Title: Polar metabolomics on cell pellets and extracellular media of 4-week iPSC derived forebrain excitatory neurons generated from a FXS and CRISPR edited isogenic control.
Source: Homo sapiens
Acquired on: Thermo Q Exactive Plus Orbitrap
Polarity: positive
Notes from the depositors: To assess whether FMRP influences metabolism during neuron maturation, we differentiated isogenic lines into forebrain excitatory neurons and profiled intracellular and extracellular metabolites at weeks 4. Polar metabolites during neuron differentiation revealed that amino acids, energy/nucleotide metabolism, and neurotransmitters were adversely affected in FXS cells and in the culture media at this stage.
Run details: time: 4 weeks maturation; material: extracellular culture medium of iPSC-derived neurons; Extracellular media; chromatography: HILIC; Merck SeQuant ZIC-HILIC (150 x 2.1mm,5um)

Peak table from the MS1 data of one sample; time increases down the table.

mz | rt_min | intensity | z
127.087 | 0.43 | 7.4e5 | -
163.098 | 0.43 | 2.5e5 | -
112.051 | 0.43 | 1.7e5 | -
179.093 | 0.43 | 1.4e5 | -
207.018 | 0.43 | 3.8e4 | -
209.103 | 0.43 | 3.8e4 | -
314.269 | 0.43 | 3.5e4 | -
93.045 | 0.43 | 3.2e4 | -
208.133 | 0.43 | 3.2e4 | -
257.150 | 0.43 | 3.0e4 | -
184.097 | 0.43 | 2.8e4 | -
107.050 | 0.43 | 2.5e4 | -
173.137 | 0.43 | 2.5e4 | -
137.082 | 0.46 | 3.4e5 | -
100.051 | 0.46 | 2.5e5 | -
105.045 | 0.46 | 1.4e5 | -
130.164 | 0.46 | 1.1e5 | -
164.082 | 0.46 | 1.1e5 | -
146.060 | 0.46 | 3.6e4 | -
126.128 | 0.46 | 3.5e4 | -
129.139 | 0.46 | 3.5e4 | -
180.077 | 0.46 | 3.5e4 | -
119.061 | 0.46 | 3.4e4 | -
209.165 | 0.46 | 3.4e4 | -
171.076 | 0.46 | 3.3e4 | -
169.108 | 0.46 | 2.9e4 | -
242.284 | 0.46 | 2.9e4 | -
140.082 | 0.48 | 5.4e5 | -
149.082 | 0.48 | 2.3e5 | -
148.087 | 0.48 | 1.9e5 | -
130.154 | 0.48 | 1.3e5 | -
121.076 | 0.48 | 8.9e4 | -
177.077 | 0.48 | 5.3e4 | -
234.149 | 0.48 | 4.2e4 | -
173.165 | 0.48 | 3.9e4 | -
114.075 | 0.48 | 2.9e4 | -
290.269 | 0.48 | 2.7e4 | -
219.124 | 0.48 | 2.6e4 | -
194.154 | 0.51 | 3.7e4 | -
204.124 | 0.51 | 3.6e4 | -
